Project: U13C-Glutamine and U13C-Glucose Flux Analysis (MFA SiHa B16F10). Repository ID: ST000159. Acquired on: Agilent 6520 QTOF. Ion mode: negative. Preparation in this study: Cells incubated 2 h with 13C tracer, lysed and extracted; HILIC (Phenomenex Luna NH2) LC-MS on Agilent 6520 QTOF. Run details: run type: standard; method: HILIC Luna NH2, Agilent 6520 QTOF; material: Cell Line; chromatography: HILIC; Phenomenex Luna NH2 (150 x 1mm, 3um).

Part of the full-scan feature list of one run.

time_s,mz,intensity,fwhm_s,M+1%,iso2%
1120,191.025,1.5e5,22,7,-
1120,173.009,2.4e4,14,-,-
1120,294.999,8.2e3,25,-,-
1120,147.034,2.9e3,12,-,-
1121,197.002,3.0e3,6,-,-
1122,117.024,5.3e3,22,-,-
1124,129.024,5.0e3,23,-,-
1124,111.014,4.9e3,28,9,-
1133,196.997,3.1e3,29,-,-
1136,156.949,3.9e3,13,-,-
1137,258.926,3.8e3,27,-,-
1138,184.993,2.8e4,12,-,-
1138,366.942,3.9e3,18,21,13
1138,418.924,3.9e3,21,-,-
1138,288.964,3.9e3,11,-,-
1138,193.060,2.8e3,46,-,-
1139,226.947,1.5e4,16,-,-
1139,340.948,6.5e3,19,-,-
1139,418.920,4.7e3,18,-,-
1140,184.990,2.7e4,20,-,-
1140,304.925,3.2e3,17,-,-
1141,496.901,2.6e3,19,-,-
1142,436.974,5.1e3,478,-,-
1142,312.994,4.2e3,22,-,-
1143,263.011,2.4e4,139,-,-
1143,194.912,3.0e3,31,-,-
1145,285.103,3.2e3,90,-,-
1149,253.026,4.2e3,62,-,-
1153,197.000,3.2e3,32,-,-
1153,194.942,2.6e3,8,-,-
1155,312.992,4.2e3,138,-,-
1156,233.930,5.8e3,115,-,-
1157,175.049,4.1e4,139,-,-
1157,174.065,3.7e3,41,-,-
1158,136.942,1.5e4,139,-,-
1159,155.952,6.7e3,147,-,-
1162,312.902,3.9e3,126,-,-
1162,451.310,3.2e3,24,-,-
1162,271.103,3.0e3,36,-,-
1162,286.918,2.9e3,49,-,-
1166,244.958,6.1e3,14,-,-
1166,400.912,3.9e3,19,-,-
1167,166.980,6.7e3,20,-,-
1167,331.002,2.6e3,118,-,-
1168,293.897,7.5e3,128,-,-
1168,322.935,6.5e3,18,-,-
1168,275.113,2.7e3,47,32,-
1169,335.907,5.0e3,54,-,-
1170,294.894,6.5e3,59,-,-
1171,395.874,3.6e3,49,-,-
1171,476.845,3.0e3,51,-,-
1172,234.926,6.6e3,43,-,-
1173,370.874,1.2e4,56,-,-
1173,173.963,1.1e4,156,-,-
1173,456.836,3.1e3,59,-,-
1173,208.076,2.7e3,54,-,-
1174,154.953,6.2e4,145,-,-
1174,174.960,9.8e3,148,-,-
1174,504.003,8.2e3,19,25,9
1174,430.840,5.3e3,49,-,-
1175,172.963,1.0e5,157,-,-
1175,232.930,3.5e4,56,-,-
1175,336.904,2.2e4,119,-,-
1175,310.907,1.5e4,133,-,-
1175,397.870,4.5e3,55,-,-
1175,285.053,3.7e3,168,-,-
1175,197.002,3.0e3,8,-,-
1176,426.027,4.7e4,13,14,4
1176,352.864,9.7e3,61,33,-
1176,371.873,3.8e3,51,-,-
1176,416.273,3.0e3,300,-,-
1177,292.897,3.4e4,132,-,-
1177,234.927,6.0e3,8,-,-
1177,335.908,5.3e3,8,-,-
1178,396.870,1.4e4,58,-,-
1178,412.830,5.6e3,52,-,-
1178,372.871,3.1e3,53,-,-
1181,980.017,2.0e5,4,20,4
1181,966.000,5.1e4,4,23,5
1181,805.985,4.0e4,4,16,-
1181,955.972,3.7e4,4,20,35
1181,1040.038,2.6e4,4,27,-
1181,982.996,6.6e3,4,-,-
1181,705.992,4.7e3,4,-,-
1181,1001.919,4.4e3,4,-,-
1181,999.921,4.0e3,4,-,-
1181,691.974,3.3e3,4,-,-
1181,120.038,3.2e3,5,-,-
1182,312.900,3.8e3,7,-,-
1184,191.025,5.1e3,49,-,-
1184,195.040,3.6e3,7,-,-
1184,271.098,2.8e3,7,-,-
1185,177.042,2.7e3,23,-,-
1192,275.112,2.9e3,129,-,-
1194,398.868,3.7e3,72,-,-
1195,286.917,2.7e3,41,-,-
1196,285.101,3.0e3,101,29,-
1198,265.009,2.7e3,30,-,-
1199,175.048,4.0e4,399,12,-
1199,174.065,3.6e3,86,-,-
1200,208.075,2.9e3,64,-,-
1202,195.038,3.8e3,14,-,-
1203,271.103,2.9e3,72,-,-
1205,419.093,8.4e3,32,-,-
1206,274.887,6.1e3,40,-,-
1206,432.268,2.7e3,181,-,-
1208,207.074,1.6e4,167,-,-
1210,403.561,6.2e4,22,32,-
1210,263.010,2.2e4,166,-,-
1210,808.120,2.0e4,21,34,13
1211,258.928,5.8e3,38,-,-
1211,414.552,3.3e3,16,42,-
1213,338.993,7.5e3,21,-,-
1213,472.533,3.3e3,22,-,-
1214,433.545,5.5e3,22,-,-
1214,511.522,3.6e3,21,38,-
1214,134.053,2.6e3,25,-,-
1216,264.013,4.0e3,59,-,-
1216,388.056,2.9e3,17,-,-
1219,387.555,8.8e3,23,-,-
1220,195.039,3.9e3,55,-,-
1227,442.021,5.7e3,22,17,-
1231,382.556,2.8e3,24,-,-
1232,294.897,6.8e3,8,-,-
1234,177.043,3.0e3,79,-,-
1236,371.543,9.5e3,21,32,-
1236,744.085,2.9e3,22,-,-
1237,232.930,3.8e4,66,-,-
1237,382.551,2.6e3,14,-,-
1237,192.075,2.5e3,91,-,-
1240,274.888,6.6e3,22,-,-
1242,176.050,4.9e3,186,-,-
1243,233.930,6.2e3,85,-,-
1244,193.058,2.7e3,30,-,-
1244,514.951,2.6e3,133,-,-
1250,214.920,3.3e3,78,-,-
1252,195.038,3.6e3,106,-,-
1260,335.908,7.3e3,91,-,-
1260,413.830,3.2e3,79,-,-
1261,274.886,6.6e3,53,27,-
1261,264.015,3.0e3,12,-,-
1264,208.077,2.8e3,116,-,-
1278,174.064,3.2e3,102,-,-
1278,264.011,3.1e3,77,-,-
1279,285.053,4.1e3,138,-,-
1289,232.930,3.9e4,117,-,-
1290,285.102,2.9e3,56,-,-
1291,196.999,2.5e3,46,-,-
1295,233.929,6.6e3,43,-,-
1301,271.101,2.7e3,63,-,-
1302,172.963,1.1e5,167,-,-
1302,154.952,6.9e4,167,-,-
1313,186.978,2.7e3,120,-,-
1313,177.043,2.6e3,23,-,-
1323,426.026,6.0e3,22,16,-
1325,505.992,1.2e4,20,15,5
1326,331.002,3.0e3,198,-,-
1328,234.926,6.8e3,167,-,-
1334,264.013,3.2e3,64,-,-
1335,415.878,2.9e3,98,-,-
1336,275.112,2.8e3,68,-,-
1337,258.929,7.2e3,9,-,-
1337,285.104,2.6e3,12,-,-
1340,214.922,2.8e3,9,-,-
1341,311.907,4.8e3,212,-,-
1343,174.962,9.9e3,12,-,-
1344,285.099,2.7e3,37,-,-
1345,318.893,3.0e3,60,-,-
1349,390.969,3.0e3,216,-,-
1355,172.963,1.1e5,12,-,-
1355,214.922,2.6e3,5,-,-
1357,214.919,3.4e3,15,-,-
1363,154.952,6.9e4,12,-,-
1365,207.074,1.5e4,15,-,-
1365,173.963,1.3e4,186,-,-
1366,174.960,1.1e4,189,-,-
1366,155.952,7.7e3,186,-,-
1369,172.961,1.1e5,5,-,-
1371,154.950,7.2e4,5,-,-
1371,195.038,3.3e3,72,-,-
1371,264.009,2.8e3,5,-,-
1373,318.893,2.9e3,22,-,-
1374,553.820,2.6e3,156,-,-
1375,397.870,1.2e4,331,-,-
1375,440.877,3.1e3,205,35,-
1377,263.010,1.8e4,132,-,-
1381,335.907,1.3e4,330,-,-
1381,475.846,1.0e4,321,-,-
1381,521.986,7.5e3,23,15,-
1382,414.876,1.0e4,325,-,-
1382,442.021,4.5e3,23,-,-
1383,337.903,1.3e4,342,-,-
1383,395.873,9.6e3,336,-,-
1383,338.901,9.3e3,206,-,-
1383,312.992,5.6e3,263,32,-
1383,264.012,3.2e3,71,-,-
1384,396.870,4.0e4,328,-,-
1384,156.950,6.9e3,220,-,-
1384,578.820,4.0e3,238,-,-
1384,174.064,3.1e3,57,-,-
1384,193.058,2.9e3,32,-,-
1385,331.001,2.9e3,41,-,-
1385,275.111,2.9e3,32,-,-
1386,234.925,7.3e3,61,-,-
1386,518.852,3.8e3,228,-,-
1386,285.101,2.9e3,64,-,-
1387,336.903,5.2e4,359,-,-
1387,253.026,4.5e3,256,-,-
1388,474.846,3.0e4,327,-,-
1388,207.074,1.6e4,96,17,-
1388,476.844,9.0e3,311,31,13
1388,318.893,3.6e3,45,-,-
1389,155.952,9.1e3,96,-,-
1390,457.836,4.3e3,303,-,-
1393,274.886,9.0e3,163,-,-
1393,413.877,3.1e3,89,-,-
1397,413.829,3.8e3,136,-,-
1400,535.812,6.6e3,200,-,-
1401,455.839,2.6e3,315,-,-
1402,398.868,8.9e3,328,-,-
1403,311.906,5.5e3,58,-,-
1408,196.909,2.5e3,182,-,-
1410,214.918,3.2e3,77,-,-
1411,534.813,1.4e4,347,-,-
1411,264.015,2.9e3,9,-,-
1413,318.896,3.2e3,8,-,-
1413,275.115,2.6e3,8,-,-
1416,174.067,2.6e3,8,-,-
1421,258.926,8.3e3,254,-,-
1421,473.850,7.4e3,321,-,-
1421,413.876,3.5e3,36,-,-
1421,416.877,2.6e3,197,-,-
1426,456.836,1.1e4,210,-,-
1428,415.877,3.3e3,88,-,-
1429,195.041,2.6e3,9,-,-
1431,413.829,4.3e3,48,-,-
1443,253.028,4.0e3,6,-,-
1446,536.811,5.4e3,311,-,-
1448,264.012,2.9e3,24,-,-
1448,174.064,2.5e3,15,-,-
1452,234.926,7.2e3,59,-,-
1452,458.833,3.5e3,280,20,-
1453,552.819,5.4e3,320,-,-
1454,193.059,2.6e3,33,-,-
1455,285.052,4.4e3,88,18,-
1456,214.919,3.0e3,14,-,-
1457,415.877,3.4e3,150,-,-
1460,173.962,1.5e4,96,-,-
1461,390.968,3.2e3,118,-,-
1465,285.101,2.9e3,44,-,-
1466,274.885,9.2e3,41,23,-
1466,156.950,6.6e3,74,-,-
1466,432.837,3.4e3,279,25,21
1469,285.099,2.6e3,24,-,-
1470,413.877,3.0e3,24,-,-
1471,312.903,6.4e3,291,-,-
1473,966.002,2.4e4,5,21,4
1473,805.987,1.4e4,6,18,-
1473,119.034,1.3e4,6,-,-
1473,1040.039,8.7e3,4,25,-
1473,955.972,8.5e3,5,18,37
1473,186.978,3.1e3,133,-,-
1478,207.076,1.5e4,11,-,-
1478,173.962,1.5e4,34,-,-
1478,533.816,3.6e3,312,-,-
1479,234.924,7.5e3,20,-,-
1480,312.903,6.4e3,135,-,-
1480,275.110,2.5e3,76,-,-
1481,337.905,1.1e4,28,-,-
1481,253.025,4.7e3,56,25,-
1481,208.075,2.7e3,83,-,-
1482,318.892,3.1e3,16,-,-
1482,413.876,3.0e3,12,-,-
1485,196.908,2.8e3,123,-,-
1486,413.830,4.1e3,12,-,-
1487,172.963,1.3e5,131,-,-
1487,456.836,9.5e3,121,-,-
1492,156.953,6.3e3,13,-,-
1494,413.875,2.8e3,5,-,-
1498,331.005,3.1e3,14,-,-
1498,196.911,3.0e3,33,-,-
1498,137.940,2.6e3,82,-,-
1501,193.059,2.6e3,101,-,-
1515,275.111,2.8e3,50,-,-
1517,413.875,2.9e3,24,-,-
1517,208.076,2.5e3,47,-,-
1523,174.063,2.8e3,58,-,-
1526,174.960,1.2e4,70,-,-
1526,156.950,7.7e3,141,-,-
1527,535.813,6.3e3,124,-,-
1533,310.907,2.6e4,365,-,-
1534,285.102,2.9e3,35,-,-
1537,594.779,4.8e3,321,-,-
1540,612.789,3.3e3,316,-,-
1541,264.015,2.8e3,10,-,-
1542,432.837,4.0e3,136,-,-
1545,264.012,3.3e3,130,-,-
1545,514.951,2.6e3,349,-,-
1547,263.012,1.6e4,11,-,-
1549,310.909,2.5e4,11,-,-
1553,413.830,4.3e3,70,-,-
1557,318.894,2.9e3,112,-,-
1560,253.025,5.0e3,75,-,-
1560,174.064,2.7e3,32,-,-
1565,354.861,5.5e3,388,-,-
1573,195.038,2.8e3,135,-,-
1574,253.026,4.7e3,21,-,-
1578,413.829,4.1e3,15,-,-
1582,263.010,1.8e4,141,-,-
1583,413.836,4.7e3,36,-,-
1583,345.018,3.2e3,284,-,-
1584,432.841,3.7e3,6,-,-
1585,233.933,7.4e3,7,-,-
1585,258.927,6.1e3,66,-,-
1585,491.806,3.7e3,222,-,-
1585,196.909,3.1e3,34,-,-
1585,137.942,2.6e3,71,-,-
1586,275.112,3.2e3,48,-,-
1586,174.065,2.8e3,19,-,-
1586,195.041,2.6e3,38,-,-
1587,177.045,2.9e3,28,-,-
1588,412.829,1.4e4,382,-,-
1589,550.772,4.7e3,349,-,-
1591,234.929,7.1e3,16,-,-
1591,253.029,5.0e3,11,-,-
1592,352.863,2.2e4,134,-,-
1592,312.992,7.0e3,166,23,-
1593,174.961,1.2e4,29,-,-
1593,285.052,5.2e3,139,-,-
1593,552.813,4.2e3,7,-,-
1593,331.002,3.4e3,189,-,-
1593,186.980,3.1e3,28,-,-
1594,370.873,3.0e4,382,-,-
1594,430.840,1.4e4,363,-,-
1594,294.894,1.1e4,260,-,-
1595,232.929,5.1e4,257,-,-
1595,550.772,5.3e3,18,42,-
1595,214.919,3.8e3,11,-,-
1596,292.896,6.7e4,399,-,-
1596,274.885,1.0e4,141,-,-
1596,372.871,6.8e3,388,-,-
1596,413.832,4.1e3,19,-,-
1596,345.018,3.9e3,18,-,-
1597,490.806,9.1e3,375,-,-
1597,234.928,7.3e3,16,-,-
1597,311.906,6.9e3,200,-,-
1597,353.863,6.1e3,343,-,-
1597,431.839,4.2e3,346,-,-
1597,275.112,3.1e3,10,-,-
1598,310.908,3.0e4,58,-,-
1598,293.896,1.4e4,376,-,-
1598,371.873,7.6e3,372,-,-
1598,492.804,3.5e3,227,34,-
1599,175.050,4.3e4,28,-,-
1599,628.749,3.0e3,171,48,-
1600,136.941,2.1e4,428,-,-
1600,390.969,3.5e3,135,-,-
1601,193.060,3.0e3,31,-,-
1603,154.952,8.8e4,238,-,-
1603,155.952,9.7e3,141,-,-
1603,196.999,2.7e3,20,-,-
1604,207.074,2.1e4,141,15,6
1604,138.940,2.6e3,108,-,-
1605,172.963,1.4e5,112,-,-
1607,173.962,1.6e4,112,-,-
1607,402.195,2.6e3,13,-,-
1609,955.968,1.1e4,4,-,-
1609,1040.035,8.4e3,4,-,-
1609,957.967,3.9e3,6,-,-
1613,172.969,1.3e5,12,-,-
1613,156.956,7.0e3,12,-,-
1613,234.934,6.4e3,12,-,-
1613,274.892,6.1e3,12,-,-
1613,490.812,4.6e3,13,-,-
1613,312.911,4.0e3,12,-,-
1614,173.969,1.4e4,12,-,-
1614,293.903,9.3e3,12,-,-
1614,253.033,5.2e3,12,-,-
1614,214.925,2.7e3,15,-,-
1615,174.967,1.1e4,12,-,-
1615,155.958,9.3e3,12,-,-
1615,233.936,6.6e3,12,-,-
1617,285.059,4.7e3,12,-,-
1617,192.081,2.8e3,12,-,-
1618,176.056,5.8e3,12,-,-
1620,197.006,2.5e3,12,-,-
1621,174.070,4.1e3,12,-,-
1621,208.083,3.2e3,12,-,-
1623,361.201,2.6e3,16,-,-
1624,432.271,3.8e3,15,-,-
1624,607.384,3.3e3,58,-,-
1624,275.118,3.2e3,13,-,-
1626,154.952,6.5e4,110,-,-
1626,235.187,8.6e3,13,-,-
1627,174.961,8.9e3,103,-,-
1627,330.998,3.1e3,53,-,-
1628,291.062,4.9e3,15,-,-
1628,349.081,4.7e3,16,-,-
1628,274.886,3.9e3,40,-,-
1629,155.952,7.6e3,91,-,-
